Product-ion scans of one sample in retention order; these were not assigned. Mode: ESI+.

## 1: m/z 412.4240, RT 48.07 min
| 109.1013 | 98 |
| 175.1869 | 58 |
| 189.0152 | 215 |
| 217.0177 | 88 |
| 218.0215 | 98 |
| 277.7837 | 67 |
| 300.3259 | 449 |
| 301.1405 | 1000 |
| 309.3456 | 61 |
| 311.7437 | 54 |
| 394.4015 | 194 |

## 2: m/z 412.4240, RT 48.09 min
| 217.0114 | 84 |
| 218.0640 | 88 |
| 282.3280 | 93 |
| 300.3569 | 353 |
| 301.1474 | 428 |
| 342.3152 | 122 |
| 352.2627 | 238 |
| 371.2037 | 79 |
| 376.3280 | 86 |
| 377.4130 | 172 |
| 382.0129 | 77 |
| 394.3538 | 1000 |
| 395.3506 | 584 |
| 412.4180 | 954 |

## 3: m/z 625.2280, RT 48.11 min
| 173.0479 | 30 |
| 267.1406 | 56 |
| 339.2692 | 281 |
| 341.2564 | 1000 |
| 395.3411 | 30 |
| 402.9786 | 73 |
| 463.0355 | 47 |
| 535.0381 | 67 |
| 536.0035 | 101 |
| 536.9727 | 590 |
| 537.9216 | 150 |
| 569.4427 | 50 |
| 606.5955 | 71 |
| 607.4623 | 128 |

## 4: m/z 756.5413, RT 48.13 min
| 183.9992 | 1000 |
| 185.0115 | 291 |
| 186.0046 | 120 |
| 615.6569 | 80 |
| 697.5778 | 109 |
| 738.6617 | 40 |

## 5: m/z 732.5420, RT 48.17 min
| 183.9832 | 1000 |
| 184.9698 | 247 |
| 186.0403 | 109 |
| 714.6492 | 31 |

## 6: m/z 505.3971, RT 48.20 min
| 92.9340 | 786 |
| 92.9991 | 776 |
| 100.9919 | 852 |
| 128.1547 | 843 |
| 129.9304 | 962 |
| 166.0695 | 834 |
| 188.9608 | 1000 |
| 332.8193 | 947 |
| 338.0654 | 965 |
| 479.6681 | 970 |

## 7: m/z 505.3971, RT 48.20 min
| 281.2930 | 60 |
| 283.0807 | 36 |
| 299.2188 | 78 |
| 377.3357 | 34 |
| 407.4279 | 81 |
| 435.5164 | 34 |
| 445.4521 | 57 |
| 447.4899 | 85 |
| 461.4616 | 42 |
| 469.3088 | 103 |
| 487.4241 | 1000 |
| 488.4886 | 255 |
| 496.9538 | 197 |
| 497.8745 | 39 |

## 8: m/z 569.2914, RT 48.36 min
| 345.0436 | 157 |
| 401.1061 | 672 |
| 457.1686 | 1000 |

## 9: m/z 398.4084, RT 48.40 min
| 170.1720 | 75 |
| 199.0962 | 193 |
| 268.3186 | 180 |
| 297.3274 | 62 |
| 298.2639 | 71 |
| 299.2295 | 798 |
| 311.3768 | 111 |
| 329.3921 | 73 |
| 338.3779 | 74 |
| 356.4067 | 59 |
| 363.3860 | 123 |
| 370.3601 | 212 |
| 380.3824 | 1000 |
| 381.4029 | 360 |

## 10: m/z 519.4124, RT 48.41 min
| 262.2525 | 1000 |
| 263.2555 | 915 |
| 503.9203 | 410 |

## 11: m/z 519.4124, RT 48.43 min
| 165.0404 | 33 |
| 262.1909 | 138 |
| 263.2949 | 128 |
| 431.4360 | 40 |
| 459.4407 | 42 |
| 461.4274 | 75 |
| 473.5406 | 32 |
| 475.3794 | 30 |
| 477.4294 | 43 |
| 483.7523 | 67 |
| 489.3886 | 42 |
| 501.4503 | 1000 |
| 502.3656 | 142 |

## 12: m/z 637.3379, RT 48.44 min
| 281.0652 | 33 |
| 311.0870 | 49 |
| 337.1457 | 44 |
| 353.1580 | 43 |
| 367.1729 | 117 |
| 375.0657 | 417 |
| 385.1946 | 47 |
| 417.1575 | 43 |
| 431.1652 | 1000 |
| 581.2325 | 120 |

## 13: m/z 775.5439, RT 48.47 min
| 184.0730 | 1000 |
| 185.0768 | 135 |
| 192.0024 | 65 |
| 339.2892 | 117 |
| 576.5023 | 49 |
| 590.5208 | 57 |
| 592.4977 | 33 |

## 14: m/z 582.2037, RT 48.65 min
| 237.0452 | 433 |
| 311.1773 | 51 |
| 371.0898 | 80 |
| 532.2491 | 58 |
| 533.1622 | 1000 |

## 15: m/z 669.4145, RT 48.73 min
| 369.3066 | 82 |
| 545.4561 | 144 |
| 593.6455 | 76 |
| 596.4199 | 60 |
| 609.4407 | 192 |
| 611.4598 | 1000 |
| 612.8726 | 93 |
| 613.4789 | 219 |
| 624.9232 | 77 |
| 625.6588 | 89 |
| 633.3074 | 76 |
| 650.6151 | 115 |
| 651.6245 | 858 |
| 652.5740 | 143 |

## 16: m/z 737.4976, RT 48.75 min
| 184.0147 | 391 |
| 464.5227 | 68 |
| 465.4594 | 88 |
| 482.3569 | 1000 |
| 483.3856 | 736 |
| 596.5658 | 293 |
| 625.5129 | 63 |
| 639.5569 | 178 |
| 677.6351 | 153 |
| 678.5656 | 89 |
| 679.5523 | 336 |
| 718.6465 | 99 |
| 719.6171 | 326 |
| 720.5893 | 63 |

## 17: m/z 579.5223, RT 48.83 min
| 135.0354 | 119 |
| 137.1045 | 95 |
| 151.1037 | 104 |
| 239.2188 | 475 |
| 240.2107 | 376 |
| 247.2397 | 197 |
| 248.2817 | 205 |
| 265.2350 | 900 |
| 266.2366 | 1000 |
| 267.2106 | 178 |
| 321.3141 | 253 |
| 322.3142 | 297 |
| 504.5637 | 323 |
| 561.5341 | 101 |

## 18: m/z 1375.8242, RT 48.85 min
| 522.6841 | 555 |
| 540.6047 | 314 |
| 617.5591 | 270 |
| 728.6931 | 275 |
| 822.3345 | 403 |
| 836.5422 | 298 |
| 987.7815 | 241 |
| 1229.6573 | 752 |
| 1285.9417 | 640 |
| 1286.8547 | 211 |
| 1317.1611 | 288 |
| 1318.4802 | 238 |
| 1351.7875 | 295 |
| 1357.8727 | 1000 |

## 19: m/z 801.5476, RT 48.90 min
| 202.9364 | 165 |
| 219.1028 | 1000 |
| 220.2801 | 34 |
| 504.1355 | 80 |
| 610.0825 | 84 |
| 728.6219 | 151 |
| 784.0944 | 284 |
| 784.8099 | 47 |

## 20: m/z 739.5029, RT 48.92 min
| 183.9878 | 170 |
| 210.9915 | 160 |
| 247.1710 | 197 |
| 265.1963 | 744 |
| 285.2870 | 192 |
| 303.2200 | 488 |
| 401.2299 | 518 |
| 419.1821 | 310 |
| 457.2092 | 277 |
| 475.2421 | 468 |
| 603.5563 | 1000 |
| 679.5519 | 725 |
| 680.5864 | 213 |
| 721.5869 | 302 |

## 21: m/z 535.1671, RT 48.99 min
| 126.0628 | 582 |
| 136.0937 | 663 |
| 150.1338 | 745 |
| 289.0673 | 712 |
| 319.9810 | 708 |
| 350.0080 | 718 |
| 354.8836 | 716 |
| 356.9957 | 615 |
| 459.0693 | 776 |
| 463.3150 | 848 |
| 479.2364 | 893 |
| 486.5622 | 795 |
| 510.7614 | 645 |
| 517.5077 | 1000 |

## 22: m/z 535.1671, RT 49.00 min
| 239.1688 | 58 |
| 363.2685 | 50 |
| 393.4033 | 77 |
| 463.5449 | 90 |
| 475.4260 | 135 |
| 477.4713 | 125 |
| 479.4238 | 98 |
| 493.3261 | 52 |
| 499.5893 | 133 |
| 503.1872 | 101 |
| 516.9002 | 971 |
| 517.5729 | 1000 |
| 518.4104 | 328 |
| 526.3270 | 70 |

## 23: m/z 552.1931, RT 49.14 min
| 237.1115 | 48 |
| 239.2010 | 145 |
| 270.2813 | 153 |
| 271.3270 | 156 |
| 492.5425 | 64 |
| 493.4340 | 42 |
| 494.4207 | 92 |
| 496.4109 | 112 |
| 503.1449 | 291 |
| 517.4601 | 59 |
| 519.3891 | 40 |
| 533.5150 | 365 |
| 534.5488 | 524 |
| 535.3303 | 1000 |

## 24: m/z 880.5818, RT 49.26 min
| 183.9989 | 1000 |
| 286.9770 | 972 |
| 568.4666 | 51 |
| 569.4674 | 46 |
| 570.5018 | 30 |
| 617.6788 | 37 |
| 625.3578 | 83 |
| 820.6483 | 33 |
| 821.6890 | 80 |
| 861.9475 | 55 |
| 862.7072 | 154 |
| 863.6772 | 41 |

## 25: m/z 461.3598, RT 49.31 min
| 85.0582 | 369 |
| 99.0251 | 402 |
| 113.0615 | 130 |
| 141.0332 | 778 |
| 148.9492 | 153 |
| 155.0528 | 677 |
| 287.9440 | 33 |
| 289.1125 | 982 |
| 301.6889 | 36 |
| 303.0876 | 1000 |
| 307.1472 | 388 |
| 321.1817 | 315 |
| 443.3923 | 54 |

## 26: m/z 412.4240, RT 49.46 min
| 216.9424 | 86 |
| 218.0062 | 52 |
| 301.1342 | 169 |
| 338.3551 | 42 |
| 352.4277 | 53 |
| 371.2811 | 31 |
| 394.4112 | 1000 |
| 395.3195 | 92 |

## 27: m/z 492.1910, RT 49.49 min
| 237.0791 | 1000 |
| 270.2430 | 40 |

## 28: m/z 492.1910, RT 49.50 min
| 237.0708 | 1000 |
| 311.1272 | 140 |
| 371.1679 | 45 |
| 447.3430 | 208 |
| 473.5091 | 83 |
| 474.4528 | 235 |
| 475.4510 | 107 |

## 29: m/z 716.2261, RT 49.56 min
| 149.0446 | 86 |
| 184.0731 | 244 |
| 221.0841 | 63 |
| 223.0635 | 130 |
| 225.0423 | 59 |
| 237.0790 | 600 |
| 266.9986 | 143 |
| 281.0508 | 261 |
| 285.0092 | 199 |
| 299.0610 | 119 |
| 341.0172 | 502 |
| 355.0692 | 1000 |
| 359.0280 | 274 |
| 429.0882 | 161 |

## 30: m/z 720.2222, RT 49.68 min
| 184.0729 | 1000 |
| 185.0765 | 175 |

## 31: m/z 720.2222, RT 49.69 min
| 183.9519 | 1000 |
| 184.9912 | 182 |
| 373.0572 | 123 |
| 430.1097 | 99 |
| 431.0701 | 418 |
| 432.0638 | 204 |
| 433.0760 | 350 |
| 447.2380 | 193 |
| 448.1086 | 106 |
| 449.0510 | 111 |
| 655.0946 | 91 |
| 670.3549 | 137 |
| 671.1346 | 667 |
| 685.1379 | 420 |

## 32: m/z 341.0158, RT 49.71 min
| 324.9863 | 202 |
| 326.9651 | 6 |
| 341.0173 | 1000 |

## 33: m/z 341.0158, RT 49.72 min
| 95.0840 | 38 |
| 97.0896 | 45 |
| 108.9999 | 43 |
| 267.2999 | 58 |
| 285.2145 | 61 |
| 323.2383 | 57 |
| 324.9542 | 1000 |
| 326.0381 | 42 |

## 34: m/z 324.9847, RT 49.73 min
| 81.0952 | 68 |
| 121.1268 | 57 |
| 123.0490 | 83 |
| 237.2588 | 69 |
| 251.1145 | 173 |
| 265.0316 | 454 |
| 267.1703 | 120 |
| 279.2030 | 87 |
| 282.2899 | 82 |
| 283.2882 | 86 |
| 289.2883 | 220 |
| 306.2713 | 315 |
| 307.1980 | 1000 |
| 308.1851 | 72 |

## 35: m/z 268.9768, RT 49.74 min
| 95.0847 | 8 |
| 97.1010 | 11 |
| 104.9918 | 21 |
| 109.1009 | 6 |
| 110.9445 | 5 |
| 123.1163 | 10 |
| 135.1163 | 9 |
| 171.1165 | 6 |
| 186.9947 | 6 |
| 233.2257 | 9 |
| 251.2353 | 17 |
| 268.9778 | 1000 |

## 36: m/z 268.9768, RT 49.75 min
| 109.1250 | 57 |
| 123.1454 | 84 |
| 125.1692 | 50 |
| 137.1325 | 52 |
| 139.1419 | 55 |
| 187.0475 | 194 |
| 209.2018 | 79 |
| 211.2036 | 49 |
| 213.1939 | 53 |
| 223.2217 | 51 |
| 233.1166 | 421 |
| 234.1667 | 99 |
| 251.2136 | 1000 |
| 252.2284 | 176 |

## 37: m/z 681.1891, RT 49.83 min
| 162.9811 | 111 |
| 207.0416 | 74 |
| 237.0548 | 1000 |
| 311.1175 | 122 |
| 385.1426 | 103 |
| 459.1799 | 104 |
| 662.5554 | 57 |
| 663.5862 | 57 |

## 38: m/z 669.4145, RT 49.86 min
| 251.2735 | 160 |
| 404.4365 | 58 |
| 487.7107 | 83 |
| 488.7514 | 153 |
| 506.5689 | 54 |
| 507.6150 | 156 |
| 519.5294 | 62 |
| 564.1187 | 62 |
| 611.4306 | 1000 |
| 625.0236 | 84 |
| 633.7589 | 58 |
| 650.7449 | 94 |
| 651.5684 | 611 |
| 652.3650 | 88 |

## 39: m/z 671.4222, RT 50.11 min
| 137.1347 | 161 |
| 184.0760 | 179 |
| 235.1715 | 184 |
| 250.2534 | 308 |
| 251.2547 | 241 |
| 252.2610 | 196 |
| 259.7440 | 165 |
| 264.3114 | 175 |
| 334.2024 | 159 |
| 460.4073 | 170 |
| 499.2415 | 236 |
| 500.2416 | 857 |
| 501.2454 | 1000 |
| 614.5366 | 876 |

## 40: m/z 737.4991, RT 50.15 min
| 184.0055 | 1000 |
| 185.0233 | 83 |
| 639.4971 | 457 |
| 679.4603 | 212 |
| 719.6049 | 60 |

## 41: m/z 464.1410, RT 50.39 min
| 147.0655 | 100 |
| 149.0444 | 213 |
| 149.0623 | 33 |
| 151.0408 | 81 |
| 225.0417 | 35 |
| 324.9851 | 32 |
| 326.9812 | 53 |
| 341.0176 | 174 |
| 342.0175 | 130 |
| 343.0147 | 1000 |
| 359.0292 | 91 |
| 360.0275 | 51 |
| 361.0255 | 576 |
| 431.0851 | 111 |

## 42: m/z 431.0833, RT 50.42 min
| 341.0485 | 196 |
| 342.0351 | 289 |
| 343.0016 | 1000 |
| 361.0031 | 108 |

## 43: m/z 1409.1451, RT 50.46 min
| 703.7136 | 530 |
| 704.6808 | 1000 |
| 705.6037 | 675 |
| 706.5791 | 149 |
| 718.6426 | 43 |
| 886.7087 | 273 |
| 887.7145 | 646 |
| 888.6620 | 602 |
| 889.6438 | 168 |

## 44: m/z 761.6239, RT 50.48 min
| 95.0851 | 43 |
| 184.0730 | 1000 |
| 185.0767 | 143 |
| 186.0774 | 39 |
| 324.2520 | 37 |
| 341.3050 | 34 |
| 577.5176 | 777 |

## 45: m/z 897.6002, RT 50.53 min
| 282.9519 | 97 |
| 341.6739 | 72 |
| 593.2837 | 67 |
| 627.4440 | 101 |
| 637.5398 | 350 |
| 641.3389 | 68 |
| 703.6202 | 1000 |
| 711.6902 | 117 |
| 712.6236 | 168 |
| 717.7072 | 101 |
| 769.6420 | 138 |
| 810.4438 | 108 |
| 879.6915 | 401 |
| 880.6716 | 76 |

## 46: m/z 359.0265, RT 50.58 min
| 107.1242 | 316 |
| 161.1831 | 233 |
| 182.1269 | 214 |
| 203.1543 | 168 |
| 217.2755 | 167 |
| 233.1761 | 300 |
| 245.1956 | 439 |
| 269.0962 | 354 |
| 270.9705 | 461 |
| 281.2623 | 360 |
| 337.8270 | 224 |
| 341.3751 | 1000 |
| 342.3321 | 271 |
| 349.8128 | 352 |

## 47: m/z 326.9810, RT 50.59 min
| 310.9608 | 10 |
| 326.9837 | 1000 |

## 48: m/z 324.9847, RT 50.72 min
| 137.1288 | 112 |
| 209.1246 | 130 |
| 211.1365 | 174 |
| 226.8977 | 98 |
| 265.0698 | 404 |
| 267.2348 | 153 |
| 269.0091 | 93 |
| 279.2173 | 145 |
| 296.1171 | 89 |
| 297.2458 | 188 |
| 306.2775 | 261 |
| 307.2831 | 1000 |
| 308.1918 | 109 |
| 315.9385 | 94 |

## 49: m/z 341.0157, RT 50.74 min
| 81.0865 | 35 |
| 95.0327 | 62 |
| 97.0461 | 63 |
| 109.1452 | 32 |
| 111.1524 | 31 |
| 123.0906 | 68 |
| 267.2455 | 59 |
| 285.2752 | 187 |
| 323.3195 | 83 |
| 325.0280 | 1000 |
| 326.0071 | 146 |

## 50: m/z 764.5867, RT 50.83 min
| 183.9868 | 91 |
| 577.5616 | 49 |
| 578.5756 | 53 |
| 579.5893 | 291 |
| 623.5571 | 156 |
| 666.5333 | 79 |
| 706.5839 | 1000 |
| 707.2266 | 31 |

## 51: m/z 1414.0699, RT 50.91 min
| 706.6808 | 856 |
| 707.5392 | 1000 |
| 708.4863 | 211 |
| 720.5864 | 115 |
| 721.5857 | 143 |
| 722.5843 | 35 |
| 889.5914 | 46 |
| 890.6246 | 70 |
| 1354.0096 | 38 |

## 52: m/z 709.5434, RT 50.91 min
| 124.9997 | 65 |
| 184.0731 | 1000 |
| 185.0767 | 345 |
| 186.0775 | 278 |
| 187.0808 | 34 |

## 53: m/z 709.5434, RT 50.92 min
| 183.9695 | 1000 |
| 184.9422 | 364 |
| 185.9494 | 234 |

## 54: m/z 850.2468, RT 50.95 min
| 149.0443 | 77 |
| 184.0735 | 140 |
| 223.0637 | 137 |
| 266.9973 | 150 |
| 281.0514 | 315 |
| 285.0097 | 163 |
| 299.0607 | 197 |
| 341.0169 | 413 |
| 355.0689 | 1000 |
| 359.0277 | 236 |
| 371.1004 | 74 |
| 429.0872 | 108 |
| 520.8105 | 67 |
| 651.5331 | 83 |

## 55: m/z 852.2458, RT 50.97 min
| 281.0372 | 94 |
| 355.1116 | 384 |
| 356.1361 | 210 |
| 357.0988 | 292 |
| 371.1161 | 110 |
| 373.1323 | 108 |
| 429.1886 | 101 |
| 431.2367 | 93 |
| 445.1730 | 90 |
| 447.1735 | 119 |
| 505.2327 | 133 |
| 579.1901 | 93 |
| 653.7596 | 85 |
| 817.1698 | 1000 |

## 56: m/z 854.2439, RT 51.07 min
| 283.0912 | 48 |
| 355.0914 | 121 |
| 356.0891 | 144 |
| 357.0852 | 312 |
| 358.1200 | 141 |
| 359.0925 | 87 |
| 373.1500 | 79 |
| 430.2197 | 46 |
| 431.2118 | 67 |
| 447.2180 | 121 |
| 505.1951 | 89 |
| 507.2413 | 47 |
| 817.4798 | 67 |
| 819.0603 | 1000 |

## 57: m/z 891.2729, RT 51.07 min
| 615.9462 | 128 |
| 627.5834 | 219 |
| 628.6195 | 250 |
| 629.6469 | 178 |
| 630.6882 | 161 |
| 706.5016 | 337 |
| 707.7508 | 1000 |
| 708.6890 | 257 |
| 728.6309 | 278 |
| 729.5179 | 476 |
| 831.6535 | 336 |
| 872.6758 | 444 |
| 873.5526 | 228 |
| 874.7196 | 135 |

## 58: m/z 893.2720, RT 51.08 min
| 283.0589 | 250 |
| 359.1286 | 441 |
| 437.2618 | 192 |
| 449.1803 | 300 |
| 560.2311 | 257 |
| 706.6475 | 198 |
| 708.5013 | 602 |
| 729.3217 | 998 |
| 791.7632 | 197 |
| 808.6698 | 204 |
| 833.5974 | 307 |
| 837.6161 | 365 |
| 875.6324 | 1000 |
| 876.6711 | 533 |

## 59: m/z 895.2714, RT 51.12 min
| 283.0037 | 638 |
| 286.9728 | 462 |
| 613.6343 | 1000 |
| 635.6694 | 427 |
| 653.6215 | 110 |
| 709.6108 | 115 |
| 793.5747 | 329 |
| 794.5054 | 122 |
| 797.6462 | 91 |
| 835.5840 | 134 |
| 876.7010 | 180 |
| 877.7006 | 219 |
| 879.2025 | 158 |
| 880.3199 | 101 |

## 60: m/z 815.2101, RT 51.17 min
| 184.0729 | 1000 |
| 185.0769 | 60 |
| 717.4713 | 228 |

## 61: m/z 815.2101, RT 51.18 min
| 184.0090 | 206 |
| 604.6920 | 95 |
| 627.5427 | 44 |
| 628.6419 | 307 |
| 629.6614 | 292 |
| 630.6511 | 1000 |
| 674.6981 | 370 |
| 717.5448 | 448 |
| 730.6876 | 35 |
| 755.7246 | 75 |
| 756.5878 | 41 |
| 771.5761 | 32 |
| 796.7661 | 50 |
| 797.6627 | 91 |

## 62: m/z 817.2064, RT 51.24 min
| 184.0137 | 258 |
| 518.3858 | 35 |
| 522.4121 | 39 |
| 629.6219 | 34 |
| 632.6731 | 83 |
| 633.5618 | 129 |
| 634.6219 | 134 |
| 676.6514 | 41 |
| 719.4261 | 65 |
| 757.5013 | 1000 |
| 758.5079 | 802 |
| 798.6552 | 51 |
| 799.6870 | 230 |
| 800.6841 | 86 |

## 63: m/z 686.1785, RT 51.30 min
| 184.0730 | 181 |
| 207.0320 | 104 |
| 223.0635 | 634 |
| 225.0426 | 185 |
| 266.9987 | 138 |
| 281.0508 | 700 |
| 285.0093 | 169 |
| 297.0822 | 52 |
| 299.0611 | 348 |
| 341.0172 | 169 |
| 355.0693 | 1000 |
| 359.0284 | 105 |
| 371.1010 | 35 |
| 429.0881 | 158 |

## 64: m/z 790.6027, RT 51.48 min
| 183.9897 | 334 |
| 603.5968 | 89 |
| 604.6607 | 144 |
| 605.6055 | 1000 |
| 649.5667 | 270 |
| 692.5206 | 132 |
| 731.7286 | 45 |
| 732.6035 | 565 |
| 772.6443 | 66 |

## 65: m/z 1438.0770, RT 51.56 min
| 706.6140 | 868 |
| 707.5795 | 43 |
| 720.6406 | 140 |
| 732.6382 | 1000 |
| 733.5916 | 54 |
| 746.6741 | 142 |
| 889.6428 | 54 |
| 915.7040 | 61 |
| 1379.0891 | 52 |

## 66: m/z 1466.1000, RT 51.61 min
| 732.6633 | 563 |
| 733.6268 | 1000 |
| 734.5604 | 499 |
| 746.6066 | 81 |
| 747.6130 | 145 |
| 748.6174 | 83 |
| 916.6644 | 56 |
| 917.6555 | 40 |
| 1407.0314 | 51 |

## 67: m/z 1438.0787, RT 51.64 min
| 98.9838 | 36 |
| 124.9996 | 122 |
| 184.0729 | 1000 |
| 185.0765 | 119 |

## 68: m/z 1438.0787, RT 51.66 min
| 706.6813 | 840 |
| 707.6430 | 913 |
| 708.6269 | 193 |
| 720.6627 | 119 |
| 721.6475 | 135 |
| 732.6894 | 855 |
| 733.6420 | 1000 |
| 734.6099 | 237 |
| 746.6685 | 123 |
| 747.6708 | 146 |
| 889.6488 | 47 |
| 890.6726 | 66 |
| 916.7108 | 68 |
| 1380.1053 | 68 |

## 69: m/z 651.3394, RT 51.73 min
| 277.2978 | 106 |
| 295.2558 | 1000 |
| 322.0152 | 534 |
| 341.2945 | 54 |
| 595.4420 | 31 |
| 632.8633 | 77 |
| 634.1931 | 991 |

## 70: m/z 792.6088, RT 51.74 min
| 184.0395 | 139 |
| 607.6753 | 81 |
| 609.6099 | 62 |
| 651.6217 | 176 |
| 732.6444 | 31 |
| 733.6537 | 458 |
| 734.6558 | 1000 |
| 754.7096 | 30 |
| 774.7109 | 41 |

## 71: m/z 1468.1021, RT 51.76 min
| 732.6498 | 286 |
| 733.6685 | 825 |
| 734.6318 | 1000 |
| 735.6088 | 747 |
| 736.5834 | 241 |
| 746.5991 | 37 |
| 747.6248 | 129 |
| 748.6372 | 162 |
| 749.6264 | 107 |
| 750.6987 | 42 |
| 916.6985 | 32 |
| 917.6766 | 70 |
| 918.6942 | 61 |
| 1409.0721 | 69 |

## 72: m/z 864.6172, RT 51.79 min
| 540.6020 | 199 |
| 652.8564 | 30 |
| 653.5987 | 417 |
| 679.6003 | 358 |
| 702.6632 | 88 |
| 733.7101 | 91 |
| 763.6071 | 72 |
| 804.5276 | 43 |
| 805.6750 | 60 |
| 806.6181 | 1000 |
| 846.2308 | 51 |
| 846.9449 | 92 |

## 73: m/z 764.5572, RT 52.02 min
| 183.9548 | 1000 |
| 524.3452 | 106 |
| 579.5801 | 53 |
| 623.5408 | 591 |
| 666.5051 | 30 |

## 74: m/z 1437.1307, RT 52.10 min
| 705.0306 | 40 |
| 705.6863 | 612 |
| 706.6302 | 56 |
| 719.6637 | 35 |
| 732.6043 | 998 |
| 733.5863 | 75 |
| 746.6277 | 91 |
| 915.6289 | 1000 |
| 916.6355 | 78 |

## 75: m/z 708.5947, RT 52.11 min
| 184.0732 | 1000 |
| 185.0768 | 336 |
| 186.0775 | 240 |

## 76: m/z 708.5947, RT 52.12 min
| 184.0165 | 1000 |
| 185.0052 | 348 |
| 185.9948 | 212 |
| 690.7139 | 45 |

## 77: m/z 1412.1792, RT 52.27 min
| 705.6647 | 752 |
| 706.6636 | 1000 |
| 707.6345 | 344 |
| 719.6669 | 31 |
| 720.6458 | 43 |
| 888.7142 | 351 |
| 889.6967 | 656 |
| 890.6772 | 289 |

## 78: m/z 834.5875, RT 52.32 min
| 183.9809 | 1000 |
| 184.9915 | 258 |
| 185.9871 | 71 |
| 627.5702 | 36 |
| 649.5823 | 125 |
| 747.6263 | 47 |

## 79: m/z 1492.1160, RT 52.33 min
| 732.5981 | 592 |
| 733.5969 | 822 |
| 734.5750 | 442 |
| 746.6335 | 82 |
| 747.6158 | 144 |
| 748.6208 | 77 |
| 758.6051 | 541 |
| 759.6219 | 1000 |
| 760.6045 | 565 |
| 772.6058 | 81 |
| 773.6135 | 149 |
| 774.5934 | 79 |
| 942.6429 | 58 |
| 1433.0337 | 105 |

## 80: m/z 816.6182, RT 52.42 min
| 183.9855 | 303 |
| 629.6769 | 144 |
| 630.6124 | 178 |
| 631.6910 | 1000 |
| 633.5292 | 44 |
| 675.6548 | 40 |
| 718.5205 | 154 |
| 756.7286 | 78 |
| 757.5917 | 338 |
| 758.6617 | 415 |
| 798.7273 | 74 |
| 799.7563 | 50 |

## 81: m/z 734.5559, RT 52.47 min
| 184.0094 | 1000 |
| 185.0111 | 300 |
| 186.0112 | 114 |

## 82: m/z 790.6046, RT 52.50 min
| 183.9983 | 386 |
| 524.3766 | 35 |
| 591.6172 | 137 |
| 603.6575 | 39 |
| 604.6436 | 54 |
| 605.6448 | 451 |
| 649.6069 | 175 |
| 692.5565 | 118 |
| 732.6180 | 1000 |

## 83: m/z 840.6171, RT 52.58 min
| 629.5535 | 65 |
| 653.5739 | 105 |
| 654.6133 | 141 |
| 655.6036 | 1000 |
| 781.2794 | 53 |
| 782.6022 | 789 |
| 822.6279 | 57 |

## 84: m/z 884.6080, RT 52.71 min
| 310.1198 | 159 |
| 502.4548 | 172 |
| 504.4504 | 282 |
| 599.6612 | 109 |
| 602.4238 | 138 |
| 605.5458 | 94 |
| 628.1269 | 343 |
| 630.1868 | 153 |
| 690.6093 | 101 |
| 782.6522 | 102 |
| 824.5967 | 1000 |
| 825.6409 | 180 |
| 826.4611 | 88 |
| 866.7753 | 439 |

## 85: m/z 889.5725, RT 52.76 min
| 265.0078 | 34 |
| 283.0183 | 1000 |
| 284.0218 | 295 |
| 285.0228 | 182 |
| 605.5498 | 45 |
| 606.5522 | 81 |
| 607.5555 | 239 |
| 629.5377 | 34 |

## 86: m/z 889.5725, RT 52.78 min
| 282.9757 | 1000 |
| 283.9742 | 319 |
| 284.9570 | 209 |
| 341.4090 | 40 |
| 583.3599 | 33 |
| 605.5412 | 106 |
| 606.6664 | 112 |
| 607.6302 | 402 |
| 627.5832 | 58 |
| 628.6473 | 165 |
| 629.6141 | 782 |
| 647.6773 | 77 |
| 830.5750 | 43 |
| 871.6823 | 50 |

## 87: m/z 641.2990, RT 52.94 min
| 249.2732 | 57 |
| 267.1768 | 845 |
| 339.9790 | 355 |
| 622.6111 | 36 |
| 624.1383 | 1000 |

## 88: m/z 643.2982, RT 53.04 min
| 267.1744 | 412 |
| 268.1874 | 105 |
| 269.2678 | 139 |
| 340.0426 | 82 |
| 340.9458 | 72 |
| 341.9529 | 114 |
| 359.3645 | 34 |
| 625.0184 | 67 |
| 626.1824 | 1000 |

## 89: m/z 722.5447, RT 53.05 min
| 184.0730 | 1000 |
| 185.0766 | 214 |
| 186.0774 | 69 |
| 266.2837 | 45 |
| 359.2574 | 103 |
| 364.2605 | 50 |

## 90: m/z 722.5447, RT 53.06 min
| 183.9898 | 257 |
| 184.9769 | 59 |
| 359.2579 | 323 |
| 362.2426 | 50 |
| 364.2451 | 1000 |
| 597.5562 | 31 |
| 598.5527 | 47 |
| 704.5284 | 140 |

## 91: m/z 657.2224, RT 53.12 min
| 237.0801 | 134 |
| 238.0665 | 76 |
| 607.4667 | 129 |
| 608.2722 | 1000 |

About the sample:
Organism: Homo sapiens
Instrument: LTQ Orbitrap Velos
Time: 12 hours
Material: Calu-3 2B4 cells
Method: lipidomics, positive mode
Treatment: MERS-CoV expressing RFP infection
Study: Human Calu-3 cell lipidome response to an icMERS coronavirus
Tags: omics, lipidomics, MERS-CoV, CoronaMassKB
